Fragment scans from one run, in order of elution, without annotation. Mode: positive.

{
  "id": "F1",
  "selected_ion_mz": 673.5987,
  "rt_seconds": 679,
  "msms": [[235.129,100],[275.160,99],[234.158,72],[627.529,63],[346.245,56],[515.441,44],[345.237,40],[628.535,38],[347.251,36],[276.165,30],[235.164,23],[636.426,17],[609.482,17],[304.274,17]]
}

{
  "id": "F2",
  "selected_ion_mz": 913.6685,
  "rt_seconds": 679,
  "msms": [[494.564,100],[495.566,33],[774.524,16],[773.515,14],[659.347,14],[909.635,14],[631.330,13],[775.510,12],[657.348,12],[685.371,12],[469.330,11],[496.569,11],[311.257,11],[775.600,10]]
}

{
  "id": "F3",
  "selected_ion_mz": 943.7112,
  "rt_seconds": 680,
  "msms": [[495.565,100],[494.565,89],[496.573,54],[831.506,35],[832.503,34],[265.958,32],[593.340,31],[80.962,30],[394.891,28],[173.085,27],[585.542,27],[538.855,25],[639.410,25],[271.113,25]]
}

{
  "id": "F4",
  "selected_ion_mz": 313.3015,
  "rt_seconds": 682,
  "msms": [[311.179,100],[311.254,92],[311.218,55],[158.961,42],[201.039,38],[243.077,38],[226.950,36],[122.119,34],[154.137,34],[243.940,32],[297.273,30],[257.245,29],[270.177,28],[187.062,28]]
}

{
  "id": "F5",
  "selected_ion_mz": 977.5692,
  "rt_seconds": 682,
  "msms": [[773.514,100],[774.518,40],[913.578,18],[226.951,13],[931.481,13],[517.277,12],[775.527,12],[932.473,12],[795.490,11],[975.716,10],[914.570,10],[158.961,10],[498.311,10],[497.310,9]]
}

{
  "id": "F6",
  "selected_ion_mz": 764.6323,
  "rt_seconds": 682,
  "msms": [[313.275,100],[589.484,67],[762.525,28],[259.202,27],[726.352,22],[761.510,22],[332.156,21],[256.097,20],[137.137,19],[315.053,19],[475.333,19],[158.961,18],[333.254,18],[500.474,18]]
}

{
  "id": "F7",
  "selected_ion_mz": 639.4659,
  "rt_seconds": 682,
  "msms": [[636.420,100],[637.423,84],[391.198,51],[311.293,34],[178.098,28],[333.677,26],[560.473,24],[282.324,23],[439.187,23],[217.191,22],[470.383,22],[428.444,22],[637.220,22],[247.242,21]]
}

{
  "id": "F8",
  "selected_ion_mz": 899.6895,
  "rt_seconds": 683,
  "msms": [[787.473,100],[833.432,65],[764.567,62],[765.563,62],[226.948,51],[207.097,47],[788.470,47],[773.500,45],[897.755,44],[299.195,41],[494.556,41],[482.531,40],[856.573,37],[896.626,37]]
}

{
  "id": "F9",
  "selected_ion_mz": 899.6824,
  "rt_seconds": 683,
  "msms": [[764.561,100],[765.571,71],[697.476,65],[595.387,64],[897.594,58],[788.470,56],[834.445,49],[896.639,46],[787.470,39],[226.956,38],[895.829,37],[762.518,36],[830.582,36],[663.482,36]]
}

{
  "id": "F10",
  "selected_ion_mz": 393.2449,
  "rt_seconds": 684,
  "msms": [[158.966,100],[149.027,84],[391.155,66],[189.081,55],[367.787,53],[316.157,49],[122.095,47],[301.045,47],[359.254,44],[335.144,43],[171.137,40],[226.949,39],[385.008,39],[281.169,38]]
}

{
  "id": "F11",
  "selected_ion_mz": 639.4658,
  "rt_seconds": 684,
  "msms": [[637.421,100],[636.420,77],[283.265,41],[570.324,40],[569.308,35],[541.380,30],[637.628,29],[586.511,27],[299.153,27],[396.217,27],[371.160,26],[414.186,26],[172.110,25],[492.290,25]]
}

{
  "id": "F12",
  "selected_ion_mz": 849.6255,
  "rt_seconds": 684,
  "msms": [[545.306,100],[546.311,52],[311.261,36],[675.991,36],[698.486,36],[847.576,31],[117.088,31],[200.101,29],[845.593,29],[149.092,29],[200.120,28],[494.566,28],[97.109,27],[150.127,27]]
}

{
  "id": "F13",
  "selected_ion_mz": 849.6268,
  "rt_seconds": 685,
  "msms": [[545.306,100],[546.306,54],[226.949,33],[846.621,29],[847.679,26],[419.333,25],[716.427,25],[847.515,25],[547.324,23],[283.272,22],[703.519,22],[414.283,21],[187.075,21],[401.287,21]]
}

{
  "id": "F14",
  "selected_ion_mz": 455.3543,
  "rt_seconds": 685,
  "msms": [[371.161,100],[452.523,96],[453.521,90],[409.225,70],[452.302,69],[140.145,65],[453.208,64],[340.183,61],[436.340,61],[414.303,54],[453.806,54],[292.223,50],[412.135,48],[453.257,48]]
}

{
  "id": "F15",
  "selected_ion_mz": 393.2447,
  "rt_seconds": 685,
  "msms": [[255.887,100],[226.949,97],[201.135,81],[391.190,79],[180.175,66],[107.968,57],[227.952,51],[391.307,51],[391.249,44]]
}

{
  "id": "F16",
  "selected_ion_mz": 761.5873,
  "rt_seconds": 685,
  "msms": [[697.484,100],[698.485,41],[759.470,40],[469.281,40],[535.432,33],[483.287,29],[759.609,28],[226.954,27],[625.828,23],[757.528,23],[757.649,23],[556.946,21],[441.288,20],[95.084,20]]
}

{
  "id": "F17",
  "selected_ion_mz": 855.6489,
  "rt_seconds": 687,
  "msms": [[226.949,100],[744.452,54],[551.358,50],[853.589,49],[743.447,48],[631.317,42],[784.429,34],[853.754,33],[613.301,32],[489.309,31],[787.377,30],[632.330,30],[441.294,28],[648.429,28]]
}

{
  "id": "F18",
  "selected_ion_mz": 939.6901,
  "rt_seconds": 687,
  "msms": [[494.569,100],[659.362,65],[495.566,53],[522.594,44],[661.360,39],[660.375,39],[313.270,38],[523.600,35],[496.577,33],[937.864,30],[498.903,30],[773.520,30],[936.881,28],[260.090,27]]
}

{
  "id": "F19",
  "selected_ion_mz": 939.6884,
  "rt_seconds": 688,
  "msms": [[494.567,100],[659.362,32],[777.555,31],[495.568,26],[684.368,23],[226.952,21],[683.350,20],[496.568,19],[935.675,18],[799.558,18],[522.596,15],[937.669,14],[251.153,13],[430.917,13]]
}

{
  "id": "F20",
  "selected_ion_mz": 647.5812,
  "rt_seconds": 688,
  "msms": [[235.130,100],[263.162,52],[319.220,22],[645.499,22],[236.132,21],[226.949,20],[264.162,17],[379.919,17],[644.499,13],[320.222,12],[645.402,12],[158.962,12],[436.226,12],[601.514,12]]
}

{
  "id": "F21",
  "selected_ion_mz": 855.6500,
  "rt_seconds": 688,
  "msms": [[743.445,100],[723.494,57],[551.353,57],[631.315,48],[744.448,47],[441.296,42],[226.949,36],[855.661,35],[852.620,32],[494.559,28],[442.298,27],[552.355,20],[853.704,20],[853.551,19]]
}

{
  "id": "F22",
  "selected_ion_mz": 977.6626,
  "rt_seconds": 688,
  "msms": [[761.473,100],[362.927,43],[915.604,41],[773.524,41],[534.263,39],[774.525,33],[555.440,33],[285.243,31],[327.231,31],[461.247,30],[762.484,28],[226.950,28],[594.625,27],[975.731,27]]
}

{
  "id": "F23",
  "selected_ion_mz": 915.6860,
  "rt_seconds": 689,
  "msms": [[494.562,100],[495.565,56],[515.323,35],[913.580,35],[593.483,26],[496.554,23],[496.584,21],[339.101,21],[913.663,21],[313.216,20],[911.663,19],[226.952,18],[349.212,17],[908.435,17]]
}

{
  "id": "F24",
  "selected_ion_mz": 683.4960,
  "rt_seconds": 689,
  "msms": [[613.339,100],[681.420,69],[111.120,47],[681.524,46],[144.081,45],[402.244,45],[272.198,44],[617.433,44],[679.471,44],[148.102,42],[679.590,41],[681.802,40],[175.112,40],[249.145,40]]
}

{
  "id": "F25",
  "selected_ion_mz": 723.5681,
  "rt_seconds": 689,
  "msms": [[469.276,100],[495.295,43],[441.239,32],[201.155,29],[470.277,25],[721.396,25],[685.436,25],[721.486,22],[311.259,21],[721.519,21],[242.171,20],[720.616,20],[243.083,19],[285.242,19]]
}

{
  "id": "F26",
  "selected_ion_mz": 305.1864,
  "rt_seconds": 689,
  "msms": [[303.105,100],[303.143,73],[303.198,34],[212.244,23],[175.146,22],[231.009,22],[257.184,18]]
}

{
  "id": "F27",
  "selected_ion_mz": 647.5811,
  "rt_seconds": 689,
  "msms": [[235.129,100],[236.131,24],[644.496,18],[321.236,17],[645.488,14],[475.407,13],[319.226,13],[166.094,12],[194.126,11],[320.220,11],[237.131,10],[195.132,9],[263.162,8],[406.197,8]]
}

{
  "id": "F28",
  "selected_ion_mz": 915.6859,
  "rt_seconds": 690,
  "msms": [[494.565,100],[495.567,70],[912.630,30],[496.571,29],[223.212,28],[911.642,27],[913.575,25],[499.352,22],[913.624,22],[429.313,21],[469.321,21],[455.317,21],[275.165,21],[711.343,20]]
}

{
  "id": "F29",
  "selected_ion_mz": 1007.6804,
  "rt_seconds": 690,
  "msms": [[939.601,100],[940.603,41],[226.952,18],[941.620,18],[494.560,12],[430.911,12],[651.444,11],[461.115,11],[275.164,10],[1005.671,10],[431.225,10],[1003.677,10],[158.960,10],[412.259,10]]
}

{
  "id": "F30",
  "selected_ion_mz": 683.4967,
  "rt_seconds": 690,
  "msms": [[616.397,100],[664.475,39],[287.153,32],[679.559,31],[136.111,31],[680.467,31],[617.397,30],[244.111,30],[431.171,30],[302.711,29],[311.296,29],[357.155,29],[379.926,28],[663.081,27]]
}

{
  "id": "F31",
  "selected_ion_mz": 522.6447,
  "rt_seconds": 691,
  "msms": [[519.327,100],[271.316,75],[270.312,73],[464.512,71],[520.574,63],[465.514,62],[520.458,57],[264.263,54],[276.146,42],[338.823,39],[484.335,39],[98.983,38],[255.111,37],[225.113,36]]
}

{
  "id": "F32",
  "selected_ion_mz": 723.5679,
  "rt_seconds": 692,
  "msms": [[469.270,100],[720.427,58],[586.479,57],[587.479,51],[653.432,48],[495.290,45],[720.621,45],[658.360,43],[658.408,39],[657.368,38],[721.498,38],[546.582,38],[685.426,37],[118.133,36]]
}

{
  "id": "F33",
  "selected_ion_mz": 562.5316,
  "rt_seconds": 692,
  "msms": [[362.923,100],[226.955,84],[546.486,68],[158.961,48],[430.913,41],[261.226,39],[275.188,38],[559.375,36],[173.080,36],[281.262,35],[283.318,35],[284.292,35],[299.153,34],[254.287,33]]
}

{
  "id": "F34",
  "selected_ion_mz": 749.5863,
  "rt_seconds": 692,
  "msms": [[495.290,100],[746.849,80],[496.292,44],[616.400,40],[747.497,38],[467.255,32],[311.260,31],[747.839,30],[494.569,23],[462.030,22],[685.439,22],[286.856,22],[685.398,22],[379.208,21]]
}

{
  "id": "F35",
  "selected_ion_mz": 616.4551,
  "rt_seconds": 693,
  "msms": [[613.342,100],[150.124,65],[315.191,55],[275.165,52],[596.417,50],[614.444,49],[573.990,39],[613.431,37],[614.489,34],[262.148,32],[365.226,32],[574.596,31],[234.156,30],[123.040,30]]
}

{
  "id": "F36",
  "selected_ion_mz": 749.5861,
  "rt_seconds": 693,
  "msms": [[495.290,100],[747.521,45],[469.275,44],[616.401,43],[746.840,37],[494.562,20],[496.299,20],[745.576,19],[618.423,18],[747.461,17],[302.130,17],[133.977,16],[683.432,16],[747.196,16]]
}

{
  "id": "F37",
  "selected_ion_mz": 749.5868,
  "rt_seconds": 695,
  "msms": [[469.277,100],[521.308,46],[470.275,25],[285.240,22],[522.309,16],[616.398,12],[495.293,12],[185.044,9],[203.053,7],[243.081,7],[747.577,7],[337.271,6],[747.849,6],[145.051,6]]
}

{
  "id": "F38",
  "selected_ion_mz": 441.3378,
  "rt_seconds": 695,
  "msms": [[371.163,100],[438.230,89],[439.499,87],[438.496,84],[305.996,71],[183.101,67],[261.137,63],[439.226,61],[315.152,60],[427.300,60],[184.888,59],[141.160,55],[166.088,55],[176.064,52]]
}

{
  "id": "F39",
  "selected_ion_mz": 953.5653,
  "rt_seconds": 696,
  "msms": [[749.517,100],[750.522,46],[469.274,39],[907.476,38],[771.496,29],[158.964,24],[751.520,19],[226.948,18],[908.470,17],[321.240,17],[909.465,17],[265.124,14],[510.276,14],[509.263,13]]
}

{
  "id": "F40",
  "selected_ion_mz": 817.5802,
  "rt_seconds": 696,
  "msms": [[749.516,100],[750.520,35],[751.523,15],[469.275,12],[815.510,12],[771.497,6],[521.310,5],[752.533,3],[470.276,3],[815.600,3],[814.552,2],[325.203,2],[749.297,2]]
}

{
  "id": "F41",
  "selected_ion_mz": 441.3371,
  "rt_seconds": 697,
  "msms": [[438.230,100],[214.102,50],[215.251,46],[203.115,44],[252.132,44],[280.135,42],[246.155,40],[439.226,40],[439.505,40],[177.108,39],[370.968,38],[372.165,38],[113.096,37],[250.114,37]]
}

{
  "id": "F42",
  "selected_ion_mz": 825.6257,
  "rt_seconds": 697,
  "msms": [[545.315,100],[521.305,96],[546.312,72],[494.564,63],[554.893,57],[350.817,48],[581.456,43],[232.931,42],[691.442,41],[244.095,41],[823.599,41],[203.178,40],[720.935,40],[635.328,38]]
}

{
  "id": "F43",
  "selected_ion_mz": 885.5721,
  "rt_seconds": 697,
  "msms": [[749.517,100],[750.521,39],[469.277,18],[751.529,13],[470.279,8],[494.559,8],[455.334,7],[616.393,7],[469.330,6],[521.311,6],[883.658,6],[749.442,6],[749.837,5],[581.384,5]]
}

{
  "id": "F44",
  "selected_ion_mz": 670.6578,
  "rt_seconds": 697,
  "msms": [[235.129,100],[275.161,20],[236.132,17],[627.530,11],[345.238,9],[346.247,8],[234.158,7],[276.166,6],[667.409,5],[347.252,5],[263.156,5],[668.607,5],[515.440,5],[461.393,4]]
}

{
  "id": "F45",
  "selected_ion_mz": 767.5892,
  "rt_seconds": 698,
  "msms": [[543.269,100],[655.395,92],[226.951,83],[463.301,67],[656.395,55],[765.484,51],[430.916,47],[636.414,46],[635.400,39],[158.962,38],[464.306,34],[765.828,29],[387.264,28],[335.217,27]]
}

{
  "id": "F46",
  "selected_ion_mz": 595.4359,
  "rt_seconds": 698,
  "msms": [[593.287,100],[525.286,83],[593.360,75],[593.490,60],[217.109,59],[586.193,56],[547.844,55],[526.302,52],[593.440,52],[284.305,51],[364.288,51],[492.549,47],[179.127,46],[268.309,46]]
}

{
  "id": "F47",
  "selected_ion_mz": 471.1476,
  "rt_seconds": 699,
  "msms": [[469.328,100],[172.114,96],[265.960,64],[469.289,42],[469.369,34],[116.048,28],[468.247,22],[226.953,22],[388.730,21],[440.995,18],[200.960,17],[397.152,17],[128.143,16],[268.968,16]]
}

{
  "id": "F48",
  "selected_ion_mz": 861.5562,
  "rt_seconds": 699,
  "msms": [[859.540,100],[859.477,81],[583.256,72],[441.295,68],[799.541,64],[584.253,48],[301.209,47],[605.229,47],[606.238,45],[857.587,41],[859.143,41],[345.256,38],[217.045,37],[158.975,35]]
}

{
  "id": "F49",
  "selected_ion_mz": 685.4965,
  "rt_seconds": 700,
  "msms": [[683.436,100],[616.397,38],[303.193,13],[617.392,11],[683.599,9],[305.258,8],[105.073,8],[618.411,8],[209.080,7],[249.149,7],[265.144,7],[374.233,7],[440.385,7],[604.483,7]]
}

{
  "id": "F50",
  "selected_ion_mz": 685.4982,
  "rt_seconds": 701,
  "msms": [[683.436,100],[616.395,51],[618.413,15],[136.110,13],[601.287,11],[617.405,10],[681.438,9],[683.253,9],[319.150,9],[657.931,9],[682.444,9],[121.101,8],[413.259,8],[391.222,8]]
}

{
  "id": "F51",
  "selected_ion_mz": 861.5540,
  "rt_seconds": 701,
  "msms": [[859.530,100],[583.255,90],[605.241,63],[859.456,51],[441.296,46],[584.245,37],[270.984,35],[662.448,30],[606.237,25],[233.156,24],[645.379,23],[727.519,22],[427.181,21],[325.211,21]]
}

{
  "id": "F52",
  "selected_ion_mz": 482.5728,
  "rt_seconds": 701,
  "msms": [[441.296,100],[464.534,68],[282.314,49],[442.298,46],[254.284,43],[480.506,39],[255.289,36],[258.275,34],[197.975,32],[209.080,32],[268.293,32],[315.167,29],[259.276,27],[173.101,26]]
}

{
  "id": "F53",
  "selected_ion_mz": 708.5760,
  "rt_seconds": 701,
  "msms": [[495.266,100],[663.450,75],[551.330,57],[439.205,36],[664.455,32],[496.270,27],[552.328,27],[665.461,18],[608.391,17],[706.519,17],[705.527,16],[497.277,15],[607.395,15],[289.178,14]]
}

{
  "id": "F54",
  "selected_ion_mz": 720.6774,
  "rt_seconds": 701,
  "msms": [[685.435,100],[650.438,70],[226.952,46],[718.422,36],[651.440,25],[653.389,23],[137.060,23],[373.272,23],[657.365,22],[392.309,21],[718.585,21],[252.113,20],[165.130,20],[265.967,19]]
}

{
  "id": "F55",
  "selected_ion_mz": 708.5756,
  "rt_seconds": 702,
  "msms": [[495.266,100],[663.451,60],[551.328,50],[496.268,33],[664.456,32],[607.390,22],[439.202,22],[552.329,15],[665.458,10],[497.270,9],[608.401,9],[705.513,8],[440.203,6],[383.138,5]]
}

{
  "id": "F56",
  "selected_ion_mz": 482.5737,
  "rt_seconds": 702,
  "msms": [[441.297,100],[254.278,53],[442.300,48],[240.268,45],[480.542,39],[480.513,33],[282.310,30],[226.252,25],[477.388,24],[480.786,23],[311.300,23],[479.438,22],[90.990,21],[107.083,20]]
}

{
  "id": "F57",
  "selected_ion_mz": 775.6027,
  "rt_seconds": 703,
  "msms": [[495.290,100],[773.519,98],[521.314,96],[771.484,91],[772.498,90],[494.566,67],[639.411,64],[496.297,60],[523.324,53],[637.402,51],[772.569,50],[773.859,47],[772.388,45],[109.083,44]]
}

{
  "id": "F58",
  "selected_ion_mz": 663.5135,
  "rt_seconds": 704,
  "msms": [[495.265,100],[439.201,52],[607.390,43],[496.269,42],[440.202,40],[383.134,30],[661.556,23],[608.400,21],[497.280,17],[661.429,16],[661.491,16],[551.321,16],[327.069,14],[525.298,13]]
}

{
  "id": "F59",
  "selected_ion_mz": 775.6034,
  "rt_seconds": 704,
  "msms": [[469.279,100],[285.243,48],[495.293,46],[547.324,43],[521.314,32],[470.278,28],[493.269,28],[771.476,28],[108.081,26],[441.263,22],[772.484,22],[773.590,20],[211.203,19],[523.343,19]]
}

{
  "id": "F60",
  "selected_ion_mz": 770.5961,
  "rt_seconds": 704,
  "msms": [[108.080,100],[226.950,22],[723.605,10],[363.291,9],[109.081,9],[362.930,8],[521.312,8],[446.293,8],[701.387,7],[469.277,7],[566.895,7],[636.434,6],[637.414,6],[616.401,6]]
}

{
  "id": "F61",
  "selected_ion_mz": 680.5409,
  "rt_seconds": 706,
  "msms": [[495.267,100],[663.453,97],[664.456,52],[551.324,40],[496.266,27],[439.202,24],[665.460,16],[552.329,15],[607.389,14],[608.393,9],[616.403,8],[678.464,7],[383.138,6],[666.468,5]]
}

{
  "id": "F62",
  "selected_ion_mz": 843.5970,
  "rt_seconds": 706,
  "msms": [[775.533,100],[776.534,38],[841.542,28],[469.270,27],[183.062,19],[777.531,15],[642.435,14],[226.950,14],[840.582,14],[613.479,14],[614.484,13],[840.495,13],[778.559,12],[185.114,12]]
}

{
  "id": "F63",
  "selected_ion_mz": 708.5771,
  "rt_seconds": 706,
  "msms": [[495.266,100],[663.454,64],[551.329,54],[496.268,38],[439.203,28],[664.456,27],[607.391,17],[552.331,17],[665.459,10],[608.393,8],[497.272,7],[440.204,6],[383.139,5],[553.335,3]]
}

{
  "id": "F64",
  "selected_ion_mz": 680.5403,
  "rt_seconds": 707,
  "msms": [[663.451,100],[495.264,85],[664.456,45],[551.327,39],[439.201,32],[496.266,27],[552.330,14],[497.267,14],[665.462,11],[616.393,10],[607.392,9],[440.206,6],[383.140,5],[608.390,5]]
}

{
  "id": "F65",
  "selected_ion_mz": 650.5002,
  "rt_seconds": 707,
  "msms": [[648.517,100],[396.220,87],[611.512,86],[647.519,74],[438.226,73],[475.411,71],[243.940,67],[476.414,62],[609.512,58],[447.906,56],[226.950,52],[321.280,47],[648.419,44],[304.278,43]]
}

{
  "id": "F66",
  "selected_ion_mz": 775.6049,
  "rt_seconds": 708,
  "msms": [[497.308,100],[519.293,42],[498.310,31],[520.294,19],[108.080,12],[313.273,10],[772.477,10],[499.315,9],[335.257,9],[493.278,8],[771.486,6],[469.271,5],[113.069,5],[185.040,5]]
}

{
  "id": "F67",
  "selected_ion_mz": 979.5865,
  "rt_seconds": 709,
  "msms": [[775.534,100],[315.223,55],[776.534,52],[315.102,42],[797.517,24],[497.306,23],[777.542,21],[933.484,20],[685.429,18],[316.116,17],[559.286,17],[778.565,14],[977.557,13],[686.436,13]]
}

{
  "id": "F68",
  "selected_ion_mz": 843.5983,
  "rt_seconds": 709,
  "msms": [[775.533,100],[776.535,43],[777.537,14],[497.308,12],[574.284,6],[797.517,6],[519.294,6],[573.284,6],[299.072,4],[778.538,4],[185.111,4],[798.524,4],[498.306,3],[637.404,3]]
}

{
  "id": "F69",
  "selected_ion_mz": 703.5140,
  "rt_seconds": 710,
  "msms": [[495.265,100],[663.453,67],[551.327,36],[607.394,35],[439.206,19],[430.912,16],[637.407,13],[701.396,10],[158.963,10],[498.904,9],[303.195,9],[566.888,8],[662.434,8],[700.526,8]]
}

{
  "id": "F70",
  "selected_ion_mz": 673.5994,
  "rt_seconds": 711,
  "msms": [[275.161,100],[627.533,27],[346.247,19],[276.165,16],[628.535,11],[347.254,9],[247.164,5],[345.242,5],[378.239,5],[223.133,4],[671.562,3],[234.156,3],[629.534,3],[671.525,3]]
}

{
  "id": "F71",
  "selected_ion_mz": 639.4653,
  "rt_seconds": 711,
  "msms": [[637.410,100],[283.260,46],[569.311,45],[637.471,38],[622.444,36],[620.432,33],[636.421,33],[637.528,30],[289.173,28],[303.231,27],[379.187,26],[380.201,26],[396.186,26],[374.256,26]]
}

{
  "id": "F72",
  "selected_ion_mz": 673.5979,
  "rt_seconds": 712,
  "msms": [[275.161,100],[346.247,27],[627.530,24],[276.165,17],[345.240,12],[628.536,12],[347.251,9],[629.530,5],[235.128,4],[233.149,3],[379.235,3],[671.588,3],[348.259,3],[671.551,3]]
}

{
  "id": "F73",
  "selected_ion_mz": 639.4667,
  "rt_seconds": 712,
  "msms": [[637.417,100],[636.420,42],[622.439,41],[569.315,39],[637.409,39],[226.952,35],[282.313,33],[635.718,28],[171.002,25],[617.408,25],[542.494,25],[130.162,22],[497.265,22],[168.953,20]]
}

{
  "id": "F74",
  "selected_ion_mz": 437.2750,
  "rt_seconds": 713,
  "msms": [[371.163,100],[435.225,96],[435.306,61],[406.723,47],[435.159,47],[284.905,46],[289.132,45],[149.024,44],[301.060,42],[267.179,41],[232.979,40],[131.994,39],[173.119,39],[300.969,39]]
}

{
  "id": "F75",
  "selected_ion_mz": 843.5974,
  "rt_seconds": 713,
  "msms": [[775.532,100],[776.537,39],[573.284,17],[315.192,15],[497.312,12],[839.476,12],[777.525,12],[313.275,12],[840.487,11],[226.954,10],[519.286,9],[364.272,8],[429.305,8],[779.650,8]]
}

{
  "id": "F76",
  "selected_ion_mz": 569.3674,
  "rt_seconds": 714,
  "msms": [[567.620,100],[362.921,81],[226.951,72],[254.290,63],[282.309,55],[549.493,43],[245.228,41],[430.913,41],[511.565,41],[566.616,41],[312.199,36],[189.163,34],[465.537,34],[495.296,34]]
}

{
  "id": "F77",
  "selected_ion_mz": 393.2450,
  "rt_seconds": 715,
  "msms": [[391.280,100],[391.203,99],[331.181,58],[215.082,57],[333.165,57],[149.029,56],[309.270,53],[391.250,52],[120.998,51],[229.201,51],[390.258,51],[158.973,49],[166.941,48],[179.105,48]]
}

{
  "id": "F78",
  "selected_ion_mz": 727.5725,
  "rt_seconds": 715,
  "msms": [[685.435,100],[686.439,68],[725.517,22],[687.441,21],[173.077,5],[688.453,3],[274.182,3],[664.440,3],[684.476,3],[662.438,3],[690.482,3],[725.667,3],[287.148,2],[583.402,2]]
}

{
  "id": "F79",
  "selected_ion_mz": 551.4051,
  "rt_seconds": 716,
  "msms": [[226.255,100],[530.488,73],[254.281,72],[549.336,66],[425.250,59],[508.544,58],[282.319,56],[265.974,55],[299.320,53],[467.212,51],[535.469,51],[127.100,49],[256.266,48],[283.258,48]]
}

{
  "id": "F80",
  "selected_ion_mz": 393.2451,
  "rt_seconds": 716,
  "msms": [[123.093,100],[142.155,96],[311.886,96],[209.089,88],[177.832,83],[161.052,81],[315.160,81],[168.958,79],[255.222,77],[373.191,75],[391.128,75],[192.943,73],[226.950,73],[391.221,73]]
}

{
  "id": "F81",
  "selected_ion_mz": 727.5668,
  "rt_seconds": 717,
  "msms": [[685.434,100],[686.438,56],[725.522,28],[687.441,8],[725.403,6],[688.453,6],[725.669,5],[664.453,5],[724.603,5],[644.419,5],[662.432,4],[690.430,4],[702.783,4],[725.125,4]]
}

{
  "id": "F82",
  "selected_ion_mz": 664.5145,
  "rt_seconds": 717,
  "msms": [[662.436,100],[311.298,24],[661.483,24],[661.549,23],[394.200,20],[361.252,19],[495.263,19],[436.207,19],[430.920,17],[440.203,17],[496.267,16],[418.205,16],[195.077,15],[228.199,15]]
}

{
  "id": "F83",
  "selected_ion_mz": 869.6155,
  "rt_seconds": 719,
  "msms": [[801.548,100],[802.552,61],[403.251,37],[803.534,25],[441.297,24],[867.612,23],[803.574,17],[362.928,16],[866.603,16],[226.950,14],[497.309,14],[855.105,14],[209.026,14],[865.364,14]]
}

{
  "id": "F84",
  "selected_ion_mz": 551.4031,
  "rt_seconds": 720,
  "msms": [[254.284,100],[481.258,99],[508.561,64],[464.513,53],[283.315,50],[548.354,47],[174.943,44],[247.217,40],[117.071,39],[157.096,39],[211.768,39],[188.149,37],[293.224,36],[226.249,35]]
}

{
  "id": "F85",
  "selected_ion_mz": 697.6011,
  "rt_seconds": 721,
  "msms": [[219.098,100],[651.528,45],[311.292,32],[220.100,29],[694.479,20],[178.096,19],[177.090,18],[260.177,17],[261.183,17],[218.130,17],[261.147,15],[370.258,15],[371.257,15],[632.418,14]]
}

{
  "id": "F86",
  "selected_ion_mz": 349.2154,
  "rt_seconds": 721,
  "msms": [[347.261,100],[212.086,48],[347.174,48],[297.764,40],[160.133,35],[347.117,35],[232.151,34],[130.067,30],[291.160,28],[347.220,21]]
}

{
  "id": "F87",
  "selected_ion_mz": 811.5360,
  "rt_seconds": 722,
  "msms": [[555.219,100],[583.252,91],[150.127,83],[556.221,38],[584.253,30],[585.254,22],[270.988,16],[226.954,15],[809.716,15],[329.028,12],[809.611,12],[557.230,11],[363.243,10],[713.936,9]]
}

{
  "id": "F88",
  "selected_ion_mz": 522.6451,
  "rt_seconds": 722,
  "msms": [[520.584,100],[270.315,85],[519.343,68],[199.128,39],[105.068,38],[519.310,37],[442.304,37],[520.831,35],[193.075,34],[130.160,34],[268.306,34],[177.116,32],[269.301,32],[436.489,32]]
}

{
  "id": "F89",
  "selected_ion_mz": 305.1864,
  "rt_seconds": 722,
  "msms": [[303.125,100],[212.266,48],[212.237,38],[233.168,38],[128.109,37],[241.110,37],[171.945,36],[303.190,32],[247.176,31]]
}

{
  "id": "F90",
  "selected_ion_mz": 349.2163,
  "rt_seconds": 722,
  "msms": [[347.253,100],[261.182,33],[220.060,29],[347.220,27],[347.153,23],[218.171,21],[129.985,21],[304.209,21],[211.093,20],[243.120,19],[308.217,19],[347.335,15]]
}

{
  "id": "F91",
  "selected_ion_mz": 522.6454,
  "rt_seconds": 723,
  "msms": [[520.577,100],[271.316,72],[270.316,62],[282.313,61],[464.521,56],[520.857,53],[519.527,52],[479.773,39],[447.352,35],[507.182,35],[510.270,35],[300.289,35],[519.241,35],[97.097,34]]
}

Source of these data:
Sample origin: Cyanobacteria
MS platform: maXis
Preparation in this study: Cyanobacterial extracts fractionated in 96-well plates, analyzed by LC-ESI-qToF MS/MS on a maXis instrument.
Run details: method: LC-ESI-qToF MS/MS, maXis
Study: Cyanobacteria
